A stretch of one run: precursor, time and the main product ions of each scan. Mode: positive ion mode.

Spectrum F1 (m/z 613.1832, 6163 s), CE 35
267.0860 10
268.0363 8
269.0992 17
270.0461 6
281.1634 16
282.2166 10
283.0942 5
284.0381 5
355.1193 56
356.1733 70
357.1458 100
358.0846 29
372.9249 10
579.0478 4
580.1671 9
594.4830 9
595.3643 30
596.4129 12

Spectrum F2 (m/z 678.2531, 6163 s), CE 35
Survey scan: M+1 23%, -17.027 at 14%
621.3155 6
661.2020 100

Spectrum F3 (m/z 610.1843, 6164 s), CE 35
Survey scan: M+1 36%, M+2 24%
221.0686 5
266.9966 17
268.0677 13
269.1385 9
281.0763 6
282.0665 5
355.0938 83
356.0861 100
357.1487 68
371.0735 4
372.1260 9
373.0384 4

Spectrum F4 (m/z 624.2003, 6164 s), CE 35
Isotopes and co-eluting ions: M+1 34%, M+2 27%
262.9456 5
355.0813 32
355.9637 4
371.3861 6
373.3645 100
391.1783 25
561.3618 5
564.5341 4
593.4415 11
596.9319 6
606.5220 10
607.5394 7

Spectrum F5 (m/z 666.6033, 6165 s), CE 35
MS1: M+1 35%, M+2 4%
205.2547 12
358.2631 52
382.6530 13
389.4101 32
429.6913 39
440.6630 34
443.2434 100
458.7036 22
469.2977 74
481.0708 32
509.3549 29
521.2358 41
577.3989 14
583.0987 45
604.7866 49
618.6316 15
649.3605 97
651.7297 44

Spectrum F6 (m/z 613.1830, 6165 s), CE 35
221.0832 9
267.1238 7
268.0394 9
269.1683 12
281.2064 5
282.2406 8
283.0728 7
355.0875 51
356.1459 41
357.1743 100
358.1222 20
371.9958 9
373.0296 10
374.1102 4
578.8614 8
594.5490 5
595.2236 12

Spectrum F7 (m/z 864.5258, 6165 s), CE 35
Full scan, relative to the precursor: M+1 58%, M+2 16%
353.0607 33
355.2025 17
403.1895 10
457.0833 6
477.1718 6
487.3648 13
490.4445 9
502.9651 14
559.4399 6
637.2435 18
639.0428 18
671.4734 7
696.0537 15
699.1215 8
743.3964 70
803.9572 14
814.7706 10
847.3334 100

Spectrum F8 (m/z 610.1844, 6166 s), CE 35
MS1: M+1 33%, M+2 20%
221.0878 8
267.0628 16
268.0038 13
269.0961 9
281.0687 12
282.1487 6
283.2157 5
355.0612 89
356.0885 100
357.1886 62
371.0330 7
372.1102 7
577.9100 4
579.0836 5
593.4561 5
595.2973 7

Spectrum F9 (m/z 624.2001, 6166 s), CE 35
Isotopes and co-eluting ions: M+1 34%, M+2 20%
355.1022 18
356.0831 6
373.3317 100
390.9983 21
406.7728 4
414.1790 7
576.7347 5
593.6204 6
606.4005 13
607.4506 20

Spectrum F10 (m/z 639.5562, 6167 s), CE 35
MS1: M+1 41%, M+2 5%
302.2690 5
327.2255 11
341.2560 10
369.3518 30
371.3087 22
379.1147 5
387.4562 9
389.2401 65
407.3192 17
467.4484 5
550.5812 11
563.2165 9
579.6868 6
590.0059 10
590.6202 6
608.2037 12
611.3995 13
621.4583 100

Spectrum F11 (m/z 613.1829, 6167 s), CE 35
267.0634 7
268.2448 8
269.1462 14
269.9650 5
281.0573 6
282.3370 6
283.1552 7
355.0542 54
356.2025 69
357.1036 100
358.0874 41
371.8259 6
373.0801 6
491.6550 6
578.9661 7
579.9877 6
595.1307 25
596.0853 5

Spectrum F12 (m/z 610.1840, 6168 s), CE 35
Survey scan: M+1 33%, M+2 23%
220.9842 5
267.0523 20
268.0835 9
269.0530 12
281.1544 11
282.2354 6
355.1229 94
356.1126 100
357.0804 69
371.1487 6
372.1270 7
578.9830 5
593.7443 5
595.3586 6

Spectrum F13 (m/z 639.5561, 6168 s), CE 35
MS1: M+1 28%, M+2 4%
273.3418 4
343.3549 9
369.3444 21
371.1672 20
387.0643 13
389.2616 100
406.9669 31
572.5814 4
592.5690 8
598.3391 7
603.8353 7
605.1591 5
611.7133 22
621.5873 60
622.3963 9

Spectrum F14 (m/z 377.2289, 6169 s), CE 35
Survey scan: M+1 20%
156.0348 100
359.3587 4

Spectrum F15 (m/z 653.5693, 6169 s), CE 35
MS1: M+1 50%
201.2384 54
208.0092 49
249.2052 40
275.2780 40
383.6501 73
384.7776 94
401.4816 100
402.1645 46
409.0764 50
425.8654 39
431.3132 40
432.9267 60
567.2300 52
573.8514 63
591.6208 43
624.0927 38
636.1915 60
636.9161 41

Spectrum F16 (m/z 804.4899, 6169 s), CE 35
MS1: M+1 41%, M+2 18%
267.2102 8
269.1068 11
314.0858 12
353.0306 7
366.3391 9
368.9526 8
446.9599 9
527.4348 6
557.4318 11
576.5822 7
681.1609 9
683.5089 11
717.3780 5
729.0280 15
743.1965 41
744.6276 5
762.5549 13
787.2825 100

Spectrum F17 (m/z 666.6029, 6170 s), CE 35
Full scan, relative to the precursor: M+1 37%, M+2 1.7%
216.9773 15
223.0775 22
355.2075 14
357.6627 9
384.1493 24
461.7822 16
484.4979 43
564.7064 22
582.0588 42
620.6177 11
628.5943 21
647.5582 27
648.7769 100

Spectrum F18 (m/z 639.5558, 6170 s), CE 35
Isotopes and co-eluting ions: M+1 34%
200.9300 11
205.1260 16
287.3121 16
305.2019 8
319.0417 11
327.3839 13
332.2000 9
357.2726 9
369.3344 29
371.2969 32
389.3195 100
411.1285 17
475.3050 17
551.4780 22
608.1742 14
611.4687 19
620.9318 12
621.6201 61

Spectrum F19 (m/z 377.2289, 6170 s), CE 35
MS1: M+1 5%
156.0119 100
195.1712 5

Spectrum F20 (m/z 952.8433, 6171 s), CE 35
430.9928 6
445.2612 8
697.8237 5
698.6110 4
831.1124 15
935.5588 59
936.9564 100

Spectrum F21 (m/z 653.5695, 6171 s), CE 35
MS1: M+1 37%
188.2108 13
220.0975 12
313.1172 13
369.4526 16
371.3605 17
383.3088 57
384.3688 40
391.9154 22
400.8176 20
425.7307 14
441.2650 23
449.3638 19
472.3436 23
497.3446 12
527.3707 11
605.1101 31
623.4750 21
636.3703 100

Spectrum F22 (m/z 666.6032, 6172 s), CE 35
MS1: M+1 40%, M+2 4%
212.9277 22
263.0518 8
287.8078 10
311.3240 8
327.3965 14
333.0911 9
411.4130 29
416.2062 8
441.4503 8
456.6608 18
565.6331 18
567.1796 9
596.1680 16
599.1831 31
617.3536 32
631.3970 17
647.5909 64
648.6990 100

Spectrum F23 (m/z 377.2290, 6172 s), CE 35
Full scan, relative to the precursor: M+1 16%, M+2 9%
156.0804 100

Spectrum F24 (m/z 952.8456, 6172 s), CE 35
329.0477 12
370.9660 5
429.0040 7
431.2047 4
466.4710 6
477.3869 5
545.3144 10
683.0116 5
683.9831 4
698.8533 5
702.4675 15
741.7263 4
742.5611 5
831.4517 20
885.3895 7
894.9496 9
935.6099 77
936.9685 100

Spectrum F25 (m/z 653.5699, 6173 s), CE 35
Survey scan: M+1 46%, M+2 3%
201.0672 30
214.9809 15
319.2244 13
370.9918 15
374.6524 14
383.2822 64
384.3362 36
390.1002 14
401.2775 28
425.0499 13
443.4435 16
444.4131 11
500.7263 16
586.7344 13
605.3353 13
635.7769 23
636.6929 100
637.5785 12

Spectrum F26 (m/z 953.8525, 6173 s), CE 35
339.2668 7
353.0477 8
429.0804 12
431.0410 13
505.8776 6
507.1295 9
518.9461 8
698.5600 7
703.6970 9
727.9897 8
765.1816 7
831.2338 6
832.3098 13
892.1690 9
893.7041 8
936.1113 36
936.9243 62
937.9164 100

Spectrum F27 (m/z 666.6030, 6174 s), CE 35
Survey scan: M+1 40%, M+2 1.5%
334.0216 20
353.2736 10
362.2808 10
398.2791 9
399.0188 10
438.3820 30
462.8693 37
474.5618 22
491.2012 13
517.4585 7
536.5927 9
557.5120 5
594.2147 29
596.0637 33
617.2451 88
623.3309 48
635.3353 37
648.6242 100

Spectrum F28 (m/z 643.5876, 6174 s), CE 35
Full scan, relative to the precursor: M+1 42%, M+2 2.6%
199.8511 35
287.9321 34
308.8253 18
386.4366 23
397.0427 20
432.9558 34
439.2011 24
498.4508 24
507.1453 41
508.2671 27
564.2645 29
575.5203 34
576.4964 44
597.1732 29
612.2192 68
613.3530 24
625.2900 52
626.2258 100

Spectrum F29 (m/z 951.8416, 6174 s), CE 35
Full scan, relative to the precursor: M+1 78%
334.8420 8
374.9455 7
451.4940 18
472.0089 5
487.2443 7
683.4498 14
685.8899 14
701.5469 5
835.8820 5
875.7760 20
927.9540 7
935.3875 6
936.0134 100

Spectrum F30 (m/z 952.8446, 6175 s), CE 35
429.0690 6
477.1448 5
697.7099 5
702.6431 4
831.3829 19
917.5275 12
935.4553 62
936.9180 100

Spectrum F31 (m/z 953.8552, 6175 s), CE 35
329.2858 6
478.4415 12
699.5514 5
824.7960 5
832.0312 7
903.8619 15
935.9702 20
936.7007 23
937.8831 100

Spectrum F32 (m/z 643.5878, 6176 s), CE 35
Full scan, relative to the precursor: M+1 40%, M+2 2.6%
242.9847 8
271.1443 36
282.1792 12
313.1974 20
336.7549 31
364.3029 35
375.6796 12
386.3591 15
446.2473 23
448.6628 22
508.5356 26
544.9843 29
558.4031 12
587.5311 11
594.7122 24
612.3389 100
625.3038 81

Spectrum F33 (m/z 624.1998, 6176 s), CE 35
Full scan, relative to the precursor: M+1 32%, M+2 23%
269.0969 7
292.2073 6
327.3469 7
355.2448 16
356.2056 24
357.1396 13
373.2130 100
374.1589 44
390.9636 22
414.0690 11
491.1495 6
501.3925 17
546.1603 22
588.4652 7
595.3802 17
607.6693 19
608.6397 6
609.2739 6

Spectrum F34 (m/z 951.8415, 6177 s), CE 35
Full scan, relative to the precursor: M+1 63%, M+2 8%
431.1154 5
935.8546 100
936.5350 4

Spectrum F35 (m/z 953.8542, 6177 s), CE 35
310.0241 16
355.2121 9
356.1638 6
431.4728 13
557.2217 12
610.9771 5
612.2900 10
622.1913 6
684.1790 11
690.7617 6
788.1620 10
832.3311 32
848.2339 9
891.3661 6
935.7698 8
936.5752 55
937.6702 100
938.3933 10

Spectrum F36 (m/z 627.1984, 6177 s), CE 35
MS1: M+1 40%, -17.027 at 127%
221.0229 67
283.2652 100
331.1649 20
346.2286 30
357.2678 62
374.2480 42
390.8312 26
464.1058 40
491.5774 30
506.5408 57
507.1771 27
538.1866 74
566.4170 53
567.4235 99
577.4045 38
596.4443 47
609.5389 27
610.6802 29

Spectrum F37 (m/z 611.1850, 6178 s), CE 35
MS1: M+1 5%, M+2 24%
267.0245 10
281.1853 7
355.1309 100
356.1601 36
371.0382 5

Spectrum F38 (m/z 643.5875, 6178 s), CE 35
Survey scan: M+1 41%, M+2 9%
287.2829 18
369.2343 31
391.1598 8
401.2771 17
434.3294 26
435.8848 24
445.2500 25
453.4872 41
502.7016 15
523.8447 32
530.3586 15
548.9426 14
572.8831 85
599.8152 22
612.3065 87
615.6566 22
624.8209 39
625.8314 100

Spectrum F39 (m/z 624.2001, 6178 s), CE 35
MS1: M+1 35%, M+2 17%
240.0149 20
355.0884 17
356.0742 13
373.2824 100
374.3015 39
376.4171 6
391.0346 43
392.2528 6
414.0687 9
495.8927 9
522.3483 5
540.5481 5
547.4422 5
576.9047 21
580.3417 16
594.6672 6
607.4402 10
608.6649 7

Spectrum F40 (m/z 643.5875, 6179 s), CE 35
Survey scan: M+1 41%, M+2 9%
225.1438 9
235.0639 12
290.3440 22
411.2410 15
453.0192 11
523.0836 64
523.7560 14
535.2873 8
536.6953 9
563.4086 10
574.3358 17
588.3277 12
595.4324 61
599.3900 17
609.3102 15
616.7232 12
626.5765 100
627.3421 92

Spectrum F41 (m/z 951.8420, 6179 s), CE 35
743.1412 4
933.5293 9
934.8132 6
935.8618 100
936.5261 4

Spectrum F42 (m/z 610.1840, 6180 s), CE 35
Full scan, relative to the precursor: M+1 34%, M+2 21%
221.0624 5
267.0960 19
281.1144 9
355.1445 100
371.0320 5

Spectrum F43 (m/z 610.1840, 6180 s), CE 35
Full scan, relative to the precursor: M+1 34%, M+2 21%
266.9328 12
268.0751 6
281.2325 7
355.0905 100
356.0268 49
370.8647 5

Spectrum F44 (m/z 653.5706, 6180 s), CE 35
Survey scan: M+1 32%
200.9302 18
229.0889 12
327.3725 34
363.3787 30
365.4215 17
383.4525 89
401.3923 47
403.8619 25
407.0408 27
443.9275 15
471.5528 24
474.2911 14
521.5632 19
568.3360 28
581.2302 12
626.0175 22
634.7282 17
635.5096 100

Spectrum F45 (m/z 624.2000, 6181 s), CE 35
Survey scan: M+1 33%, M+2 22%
223.2336 7
287.1404 5
355.2962 18
356.2959 9
357.2033 13
373.2539 100
374.1889 23
389.9921 5
390.9589 11
417.2867 5
480.9847 5
551.5829 9
576.7489 12
583.6332 12
589.7078 6
594.5718 8
607.5000 10
608.6092 18

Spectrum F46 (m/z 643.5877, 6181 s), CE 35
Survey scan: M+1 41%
256.7614 10
329.3954 19
340.4117 19
356.9646 14
388.7509 10
419.4382 18
454.9651 27
523.1841 63
576.9578 16
585.9643 13
587.7879 10
594.4726 12
595.7199 20
613.3519 22
626.3807 25
627.2070 100
627.8558 9
628.6382 10

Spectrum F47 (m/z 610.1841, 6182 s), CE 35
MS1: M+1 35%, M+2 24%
266.9969 16
281.1100 7
355.0212 100

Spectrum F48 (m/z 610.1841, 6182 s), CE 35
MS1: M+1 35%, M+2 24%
267.0745 15
281.1559 8
355.0453 100
356.0964 34
370.9346 6

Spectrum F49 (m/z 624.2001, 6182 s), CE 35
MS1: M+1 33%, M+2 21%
221.2075 14
267.1249 17
293.0992 21
347.3146 20
355.2139 100
360.9158 18
433.3815 16
539.7930 15
542.1994 19
549.1753 24
558.0123 13
578.6045 12
580.6608 23
586.0405 15
592.4571 13
605.0296 17
605.8912 24
606.8367 32

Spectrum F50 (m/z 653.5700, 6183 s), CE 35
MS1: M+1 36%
187.0217 10
205.1482 17
215.2498 9
265.3241 13
319.0575 8
333.3979 9
355.3375 9
358.9327 7
369.4232 6
382.9400 11
389.3925 14
401.2564 25
406.7664 14
471.3974 7
604.8702 8
607.8997 7
617.4844 7
635.5313 100

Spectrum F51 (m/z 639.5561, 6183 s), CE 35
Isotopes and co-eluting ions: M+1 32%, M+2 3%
205.1423 58
275.1921 13
284.1516 35
299.2189 14
353.0980 13
370.2767 55
371.1434 50
389.1175 56
406.7107 31
407.4354 12
488.4559 21
549.8338 34
580.2245 13
591.4655 30
594.8832 11
611.5511 18
621.5956 100
622.7166 45

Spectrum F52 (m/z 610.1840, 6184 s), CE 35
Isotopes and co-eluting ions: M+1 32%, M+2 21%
221.1942 4
267.0184 18
281.1561 12
355.0692 100
371.1286 4

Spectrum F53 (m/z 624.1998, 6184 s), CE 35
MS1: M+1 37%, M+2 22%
221.0415 41
237.9649 29
248.9318 13
279.3141 43
355.1145 100
370.7032 39
391.4612 15
403.1586 18
412.8228 49
421.9799 24
459.3168 17
553.4603 25
564.6252 33
577.1192 32
578.8831 28
593.1223 12
605.5416 11
606.4831 28

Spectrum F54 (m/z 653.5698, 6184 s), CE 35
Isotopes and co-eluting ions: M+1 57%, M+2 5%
243.2283 17
341.4199 10
355.3889 10
371.4006 17
372.9977 13
381.4113 9
383.3995 27
385.4371 12
389.3626 39
403.4931 20
415.2816 13
422.0849 17
471.4606 24
486.3733 15
583.7979 13
586.0605 24
622.0783 10
635.6445 100

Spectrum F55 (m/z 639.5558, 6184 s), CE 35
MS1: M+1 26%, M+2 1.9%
218.8168 13
353.2955 13
369.3738 33
371.3065 15
373.1597 28
389.3162 99
390.3098 22
406.9469 13
413.3055 14
549.9885 16
552.6266 14
565.4916 15
591.5743 15
594.8148 15
605.4012 15
621.5040 47
622.5812 100
623.7145 14

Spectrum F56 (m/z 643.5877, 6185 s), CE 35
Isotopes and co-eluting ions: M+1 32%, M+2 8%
265.0316 7
270.1187 11
300.9232 7
309.7021 8
333.3706 7
409.6974 13
445.2990 7
485.2573 7
488.0096 6
495.6708 12
508.1342 7
508.9492 9
523.2890 51
527.0552 7
557.4422 8
613.6106 7
615.7831 7
627.1364 100

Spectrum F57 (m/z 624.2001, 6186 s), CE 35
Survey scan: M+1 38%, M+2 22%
223.1642 28
285.2476 9
325.9877 7
355.3314 65
363.4236 40
430.1290 41
477.2634 100
575.6396 15
582.3483 12
583.8575 31
605.7258 47
606.7307 34

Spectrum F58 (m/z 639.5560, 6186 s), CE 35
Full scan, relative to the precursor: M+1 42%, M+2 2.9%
261.2065 23
283.3517 30
372.3497 15
389.3469 100
407.0637 16
430.1520 13
431.0782 46
454.5147 24
457.1533 12
465.4305 18
557.6371 13
559.2668 47
577.3640 22
590.9537 17
596.4045 15
621.3238 48
622.6608 60
623.5383 31

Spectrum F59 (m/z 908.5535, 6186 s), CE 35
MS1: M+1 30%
375.1520 6
525.3806 11
551.7360 16
639.8200 11
661.9940 16
715.5633 5
787.3595 59
805.9816 25
847.2410 18
853.4871 16
873.3382 5
891.4350 100

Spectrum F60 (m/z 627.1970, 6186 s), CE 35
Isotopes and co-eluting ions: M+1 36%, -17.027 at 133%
197.0829 25
227.1386 25
265.2133 46
355.2596 21
356.4164 47
358.0153 18
374.1707 100
374.9919 81
392.2117 16
402.9958 41
407.0812 21
431.2910 34
461.3146 23
563.4222 21
564.6103 28
577.1234 21
580.3675 30
595.9547 74

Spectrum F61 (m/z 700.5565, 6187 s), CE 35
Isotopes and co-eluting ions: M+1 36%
287.0766 7
309.1305 15
392.9457 20
400.4146 26
433.1246 11
441.4850 9
491.1180 8
596.3635 7
683.3922 100

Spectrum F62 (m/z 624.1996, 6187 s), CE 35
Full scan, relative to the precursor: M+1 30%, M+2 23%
266.9662 13
285.7762 8
355.1685 70
356.2062 34
371.2470 12
373.3180 100
379.3284 10
390.4092 16
391.1985 10
414.2368 6
449.1385 8
509.3933 7
567.3201 6
575.5400 29
577.7617 8
583.4460 7
606.8774 13
607.6750 27

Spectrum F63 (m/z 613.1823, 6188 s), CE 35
267.0342 12
268.0975 9
269.1267 9
281.1594 6
282.1420 5
283.2057 6
355.0902 60
356.1801 55
357.1285 100
358.1552 28
373.1448 6
578.9925 8
581.2382 8
594.4977 4
595.2333 21

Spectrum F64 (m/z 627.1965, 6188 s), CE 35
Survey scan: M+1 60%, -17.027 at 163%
189.9105 41
270.1906 24
279.1404 59
288.0861 18
357.3130 100
373.2498 75
374.2581 78
375.3946 28
383.2589 16
390.6740 19
502.6685 15
552.2541 28
566.0934 19
569.6680 19
577.5831 22
590.7864 15
595.3568 83
609.6059 40

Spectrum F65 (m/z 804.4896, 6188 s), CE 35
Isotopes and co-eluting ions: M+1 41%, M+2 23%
275.1573 7
301.2969 6
373.2650 9
417.3151 6
501.5483 4
535.3932 7
620.3449 5
655.3792 9
683.3173 25
743.7385 10
747.2900 7
768.3877 10
785.6407 10
787.1777 100

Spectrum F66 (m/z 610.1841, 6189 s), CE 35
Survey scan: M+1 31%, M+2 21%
220.9689 5
266.9991 15
268.1265 14
269.1440 10
281.1600 12
283.1182 4
355.0984 82
356.0960 100
357.1321 63
371.0615 8
372.0326 7
373.0708 5
578.0263 7
593.6693 6
594.7685 4
595.3794 10

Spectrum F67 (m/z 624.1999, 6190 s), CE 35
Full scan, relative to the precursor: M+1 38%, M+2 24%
276.0986 5
355.2390 65
356.1770 24
371.3704 5
373.2418 100
374.1827 4
391.0934 30
414.3047 12
433.1302 5
543.5060 6
557.4293 9
561.5506 4
575.3561 5
593.5434 7
607.2130 6
608.5263 5

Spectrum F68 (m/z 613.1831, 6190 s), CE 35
267.1133 10
268.1059 6
269.0029 12
281.2776 6
282.2858 6
283.2622 7
355.0884 52
356.1668 52
357.1460 100
358.1164 40
373.0931 7
578.9593 5
595.1478 22
596.3447 9

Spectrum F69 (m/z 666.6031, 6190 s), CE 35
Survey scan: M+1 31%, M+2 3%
371.2869 44
415.3683 11
417.3862 28
494.7236 14
513.3344 28
515.6063 23
593.3555 15
594.2225 12
597.2787 18
600.5924 42
621.6657 29
622.6725 12
629.6091 16
631.3261 12
635.3323 11
648.9258 24
649.7532 100
653.8230 11

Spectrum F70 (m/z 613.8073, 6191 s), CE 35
267.1443 13
267.9877 19
269.0101 16
270.1009 14
271.1842 11
281.2658 7
282.1910 13
355.0917 25
356.1237 64
357.1222 94
358.0258 100
359.1597 18
374.2203 7
492.1368 7
503.3415 7
509.2189 9
595.3631 8
596.3286 17

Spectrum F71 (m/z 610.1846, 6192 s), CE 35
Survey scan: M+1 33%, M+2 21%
221.1639 4
266.9931 22
268.1397 9
269.0986 4
281.1550 6
282.1104 7
355.0810 86
356.0895 100
357.0912 72
372.1066 6
373.1232 7
416.1345 4
490.8887 4
577.9888 6
578.8937 4
594.8329 6

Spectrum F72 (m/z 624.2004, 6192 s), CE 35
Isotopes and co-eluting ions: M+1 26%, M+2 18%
222.1853 7
281.2298 14
304.3483 5
355.2266 22
373.3198 100
391.2783 13
427.3407 7
455.8105 5
467.1468 10
479.3062 10
492.7372 9
511.8982 6
550.1074 8
560.5166 11
575.4460 24
579.3663 6
589.2499 27
607.5222 13

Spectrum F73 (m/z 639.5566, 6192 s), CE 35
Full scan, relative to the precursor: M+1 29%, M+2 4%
205.0652 13
297.3586 10
319.1837 10
369.2416 32
371.3843 28
389.2468 93
406.7524 35
428.9854 9
436.9881 11
451.7802 9
453.4786 10
495.4653 8
527.5385 8
555.9109 8
589.4539 13
590.3561 8
611.2208 12
621.3918 100

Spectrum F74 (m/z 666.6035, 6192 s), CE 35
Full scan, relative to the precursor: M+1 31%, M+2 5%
223.1611 28
305.1845 59
336.2766 22
337.3536 36
358.1641 44
441.4443 83
507.1686 22
521.2845 57
536.6647 61
604.6629 92
608.2192 47
611.5526 54
618.7309 22
621.3143 60
626.5039 31
639.5116 46
649.6432 100
650.5291 66

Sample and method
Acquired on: LTQ-FT (Thermo Fisher Scientific)
Sample: blank or medium control
Study: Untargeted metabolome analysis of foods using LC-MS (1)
